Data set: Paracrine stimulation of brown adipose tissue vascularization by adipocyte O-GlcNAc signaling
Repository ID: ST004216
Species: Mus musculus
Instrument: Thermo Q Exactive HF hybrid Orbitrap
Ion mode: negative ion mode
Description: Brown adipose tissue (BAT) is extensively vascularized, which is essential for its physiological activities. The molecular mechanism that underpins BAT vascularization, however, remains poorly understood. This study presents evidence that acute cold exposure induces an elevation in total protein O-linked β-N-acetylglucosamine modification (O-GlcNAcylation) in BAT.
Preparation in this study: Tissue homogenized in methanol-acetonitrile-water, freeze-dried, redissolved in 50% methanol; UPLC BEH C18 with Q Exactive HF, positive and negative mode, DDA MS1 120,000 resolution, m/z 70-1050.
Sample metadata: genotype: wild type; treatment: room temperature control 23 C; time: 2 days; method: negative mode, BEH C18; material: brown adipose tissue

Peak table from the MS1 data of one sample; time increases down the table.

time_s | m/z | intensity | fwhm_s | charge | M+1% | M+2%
279 | 194.0458 | 1.8e5 | 3 | 1 | 9 | -
280 | 167.0350 | 2.0e4 | 6 | - | - | -
280 | 212.1292 | 2.8e4 | 5 | 1 | 18 | -
281 | 447.0931 | 5.2e4 | 3 | 1 | 21 | -
281 | 179.0875 | 1.5e4 | 4 | - | - | -
282 | 392.1825 | 1.7e4 | 4 | - | - | -
282 | 173.1184 | 1.8e4 | 4 | - | - | -
282 | 99.9258 | 3.1e4 | 109 | - | - | -
282 | 145.0507 | 1.7e4 | 8 | - | - | -
283 | 112.9857 | 2.4e5 | 19 | - | - | -
283 | 75.0087 | 9.6e4 | 21 | - | - | -
283 | 126.9051 | 5.6e4 | 2 | - | - | -
284 | 174.0561 | 1.8e4 | 3 | - | - | -
284 | 145.0507 | 1.9e4 | 8 | - | - | -
286 | 161.0457 | 9.8e4 | 6 | - | - | -
286 | 273.1275 | 3.6e4 | 3 | - | - | -
286 | 102.9568 | 5.1e4 | 22 | - | - | -
286 | 158.9786 | 8.1e4 | 291 | - | - | -
287 | 818.8999 | 1.4e4 | 2 | 2 | 76 | -
288 | 126.9051 | 5.5e4 | 13 | - | - | -
289 | 129.9758 | 1.2e5 | 2 | - | - | -
289 | 101.0244 | 8.9e4 | 3 | - | - | -
291 | 432.2099 | 1.9e4 | 3 | 1 | 31 | -
291 | 179.0561 | 1.7e4 | 17 | - | - | -
293 | 138.0197 | 2.4e5 | 3 | 1 | 6 | -
293 | 181.0718 | 1.9e4 | 125 | - | - | -
294 | 161.0456 | 1.0e5 | 9 | - | - | -
294 | 462.1912 | 1.9e4 | 9 | 1 | 22 | -
294 | 277.1555 | 1.9e4 | 3 | - | - | -
294 | 145.0507 | 1.8e4 | 3 | - | - | -
295 | 129.9758 | 1.2e5 | 6 | - | - | -
295 | 101.0244 | 9.5e4 | 8 | - | - | -
295 | 227.1288 | 5.1e4 | 3 | 1 | 16 | -
295 | 209.1182 | 1.3e4 | 4 | - | - | -
295 | 130.9923 | 7.2e4 | 81 | - | - | -
296 | 124.0404 | 7.3e4 | 53 | - | - | -
296 | 183.1026 | 6.4e4 | 3 | 1 | 11 | -
296 | 784.1534 | 3.0e4 | 3 | 1 | 33 | -
297 | 75.0087 | 9.8e4 | 14 | - | - | -
298 | 112.9857 | 2.7e5 | 15 | - | - | -
298 | 216.1240 | 1.4e4 | 3 | - | - | -
299 | 229.0980 | 2.3e4 | 2 | - | - | -
299 | 215.1287 | 8.1e4 | 5 | 1 | 13 | -
299 | 188.0717 | 2.0e4 | 2 | - | - | -
300 | 129.9758 | 1.3e5 | 4 | - | - | -
300 | 119.9470 | 1.1e5 | 47 | - | - | -
300 | 112.9857 | 2.6e5 | 2 | - | - | -
300 | 101.0244 | 9.0e4 | 2 | - | - | -
300 | 195.1139 | 4.7e4 | 3 | 1 | 12 | -
301 | 149.0769 | 1.6e5 | 3 | 1 | 10 | -
302 | 249.0225 | 2.4e4 | 8 | 1 | 14 | -
302 | 391.1258 | 2.1e4 | 3 | - | - | -
302 | 144.0456 | 1.9e5 | 2 | - | - | -
302 | 101.0244 | 8.7e4 | 3 | - | - | -
302 | 112.9857 | 2.8e5 | 5 | - | - | -
302 | 191.9463 | 6.8e4 | 26 | - | - | -
302 | 420.1161 | 2.0e4 | 3 | - | - | -
302 | 393.0970 | 1.5e4 | 2 | - | - | -
303 | 357.1203 | 2.0e4 | 3 | 1 | 22 | -
303 | 144.0456 | 2.7e5 | 3 | 1 | 9 | 1
303 | 186.1136 | 1.1e5 | 3 | 1 | 11 | -
303 | 414.1183 | 1.8e4 | 3 | - | - | -
304 | 159.1028 | 2.2e5 | 3 | 1 | 8 | -
304 | 161.0456 | 1.1e5 | 11 | - | - | -
304 | 204.9731 | 1.3e4 | 49 | - | - | -
304 | 180.0667 | 2.7e4 | 3 | - | - | -
305 | 129.9758 | 1.3e5 | 6 | - | - | -
306 | 514.3240 | 2.2e4 | 3 | - | - | -
306 | 126.9051 | 5.1e4 | 11 | - | - | -
307 | 214.1448 | 1.5e5 | 3 | 1 | 10 | -
307 | 100.9336 | 6.6e4 | 56 | - | - | -
307 | 277.1554 | 2.5e4 | 3 | 1 | 16 | -
308 | 247.9787 | 1.2e4 | 24 | - | - | -
310 | 231.1236 | 4.8e4 | 3 | 1 | 11 | -
310 | 145.0507 | 1.9e4 | 21 | - | - | -
311 | 227.1288 | 2.3e4 | 4 | - | - | -
312 | 101.0244 | 9.2e4 | 11 | - | - | -
312 | 225.1131 | 2.7e4 | 4 | - | - | -
312 | 179.0561 | 1.8e4 | 13 | - | - | -
313 | 321.0437 | 1.8e5 | 3 | 1 | 15 | 4
313 | 406.0213 | 2.3e4 | 2 | - | - | -
314 | 75.0087 | 9.8e4 | 10 | - | - | -
315 | 276.0909 | 2.7e4 | 3 | - | - | -
315 | 299.0956 | 9.0e4 | 4 | 1 | 14 | 4
315 | 321.0777 | 1.4e4 | 3 | - | - | -
317 | 343.1220 | 3.9e4 | 3 | 1 | 14 | -
317 | 112.9857 | 2.9e5 | 9 | - | - | -
318 | 75.0087 | 9.9e4 | 3 | 1 | 3 | -
318 | 169.0871 | 1.4e5 | 3 | 1 | 11 | -
318 | 125.0973 | 3.1e4 | 3 | - | - | -
319 | 226.1447 | 1.9e4 | 3 | - | - | -
319 | 136.0405 | 1.3e4 | 462 | - | - | -
319 | 119.9470 | 1.1e5 | 4 | - | - | -
319 | 277.1554 | 1.8e4 | 4 | - | - | -
320 | 129.9758 | 1.5e5 | 4 | - | - | -
320 | 130.0874 | 1.4e5 | 9 | - | - | -
320 | 161.0456 | 1.1e5 | 4 | - | - | -
320 | 101.0244 | 9.0e4 | 4 | - | - | -
320 | 224.1291 | 4.9e4 | 6 | 1 | 13 | -
320 | 206.1186 | 2.2e4 | 7 | 1 | 15 | -
320 | 145.0507 | 1.9e4 | 3 | - | - | -
321 | 171.1027 | 5.1e4 | 5 | 1 | 11 | -
321 | 171.9470 | 1.4e4 | 176 | - | - | -
321 | 75.0087 | 9.7e4 | 5 | - | - | -
322 | 179.0561 | 1.7e4 | 6 | - | - | -
323 | 102.9568 | 7.1e4 | 43 | - | - | -
324 | 159.1028 | 4.9e4 | 4 | 1 | 8 | -
324 | 151.0401 | 2.5e4 | 4 | - | - | -
324 | 99.9258 | 3.2e4 | 145 | - | - | -
325 | 75.0087 | 9.6e4 | 2 | - | - | -
325 | 112.9857 | 3.1e5 | 7 | - | - | -
326 | 145.0507 | 1.8e4 | 4 | - | - | -
326 | 377.0700 | 1.4e4 | 3 | - | - | -
326 | 122.0248 | 1.5e5 | 123 | - | - | -
326 | 101.0244 | 9.3e4 | 17 | - | - | -
326 | 166.9244 | 1.6e4 | 211 | - | - | -
328 | 161.0456 | 1.0e5 | 7 | - | - | -
328 | 198.1135 | 2.6e4 | 7 | - | - | -
329 | 130.0874 | 1.4e5 | 7 | - | - | -
329 | 160.9768 | 2.0e4 | 218 | - | - | -
329 | 141.0922 | 1.2e5 | 3 | 1 | 8 | -
329 | 213.0768 | 7.0e4 | 3 | 1 | 14 | -
329 | 298.0542 | 1.6e4 | 3 | - | - | -
330 | 213.0557 | 3.7e4 | 4 | 1 | 14 | -
330 | 75.0087 | 9.8e4 | 3 | - | - | -
331 | 189.9316 | 2.6e4 | 260 | - | - | -
331 | 145.0507 | 1.9e4 | 4 | - | - | -
331 | 385.2229 | 1.8e4 | 3 | 1 | 25 | -
331 | 258.1708 | 1.2e4 | 3 | - | - | -
332 | 161.0456 | 9.8e4 | 4 | - | - | -
332 | 145.0507 | 1.9e4 | 3 | - | - | -
332 | 179.0561 | 1.9e4 | 20 | - | - | -
333 | 75.0087 | 9.9e4 | 7 | - | - | -
333 | 175.9687 | 1.4e4 | 180 | - | - | -
333 | 127.1129 | 1.4e4 | 3 | - | - | -
333 | 119.9470 | 1.2e5 | 5 | - | - | -
334 | 184.0979 | 5.3e4 | 3 | 1 | 8 | -
334 | 467.1814 | 1.9e4 | 2 | - | - | -
334 | 440.1626 | 1.8e4 | 2 | - | - | -
334 | 129.9758 | 1.7e5 | 9 | - | - | -
335 | 173.1183 | 5.5e4 | 4 | 1 | 10 | -
335 | 145.0507 | 1.9e4 | 2 | - | - | -
337 | 119.9470 | 1.4e5 | 2 | - | - | -
337 | 161.0456 | 1.0e5 | 5 | - | - | -
337 | 126.9051 | 5.8e4 | 39 | - | - | -
337 | 164.9274 | 4.6e4 | 239 | - | - | -
338 | 102.9568 | 7.4e4 | 3 | - | - | -
338 | 221.0818 | 7.0e4 | 3 | 1 | 10 | -
338 | 115.9208 | 5.6e4 | 75 | - | - | -
338 | 130.0874 | 1.4e5 | 50 | - | - | -
340 | 145.0507 | 1.9e4 | 6 | - | - | -
340 | 172.0803 | 2.9e4 | 4 | - | - | -
340 | 256.1552 | 1.3e4 | 3 | - | - | -
342 | 75.0087 | 9.8e4 | 5 | - | - | -
342 | 343.1398 | 2.5e4 | 3 | - | - | -
342 | 129.9758 | 1.8e5 | 8 | - | - | -
343 | 145.0507 | 1.9e4 | 4 | - | - | -
344 | 661.8532 | 2.9e4 | 2 | 2 | 58 | -
346 | 129.9758 | 1.8e5 | 3 | - | - | -
346 | 161.0456 | 1.0e5 | 2 | - | - | -
346 | 239.1287 | 4.0e4 | 4 | 1 | 21 | -
347 | 197.1183 | 3.5e4 | 4 | 1 | 12 | -
347 | 145.0507 | 1.9e4 | 5 | - | - | -
348 | 150.0020 | 2.5e4 | 4 | - | - | -
349 | 241.0730 | 2.1e5 | 3 | 1 | 14 | -
349 | 100.9336 | 8.5e4 | 6 | - | - | -
350 | 357.1376 | 2.4e4 | 3 | - | - | -
351 | 161.0457 | 1.0e5 | 6 | - | - | -
351 | 101.0244 | 9.1e4 | 11 | - | - | -
351 | 199.1340 | 2.5e4 | 5 | - | - | -
351 | 209.1182 | 2.1e4 | 3 | - | - | -
352 | 294.1344 | 4.2e4 | 3 | - | - | -
353 | 854.9059 | 1.5e4 | 3 | 2 | 65 | -
353 | 300.9020 | 1.5e4 | 150 | - | - | -
353 | 88.0404 | 3.4e4 | 324 | - | - | -
354 | 228.1603 | 2.3e5 | 3 | 1 | 10 | -
354 | 103.0401 | 4.3e4 | 237 | - | - | -
355 | 229.1443 | 1.8e5 | 4 | 1 | 12 | -
356 | 161.0457 | 1.0e5 | 13 | - | - | -
356 | 313.1114 | 1.0e5 | 3 | 1 | 18 | -
356 | 100.9336 | 8.5e4 | 5 | - | - | -
356 | 335.0933 | 1.7e4 | 3 | - | - | -
356 | 357.1376 | 2.3e4 | 2 | - | - | -
357 | 206.0644 | 1.7e4 | 4 | - | - | -
357 | 274.1558 | 3.0e4 | 3 | - | - | -
357 | 145.0507 | 2.1e4 | 12 | - | - | -
357 | 416.8952 | 1.6e4 | 130 | - | - | -
358 | 126.9051 | 5.1e4 | 17 | - | - | -
359 | 101.0244 | 8.9e4 | 3 | - | - | -
359 | 133.0507 | 1.5e4 | 180 | - | - | -
360 | 387.2386 | 2.2e4 | 3 | 1 | 27 | -
360 | 225.0075 | 1.7e4 | 3 | - | - | -
361 | 242.9433 | 8.8e4 | 250 | - | - | -
361 | 197.1183 | 2.1e4 | 4 | - | - | -
361 | 100.9336 | 9.1e4 | 5 | - | - | -
361 | 327.9210 | 1.4e4 | 146 | - | - | -
363 | 484.8823 | 1.5e4 | 107 | - | - | -
364 | 242.1760 | 2.6e4 | 4 | - | - | -
364 | 301.1589 | 1.5e4 | 3 | - | - | -
367 | 223.0282 | 8.0e4 | 3 | - | - | -
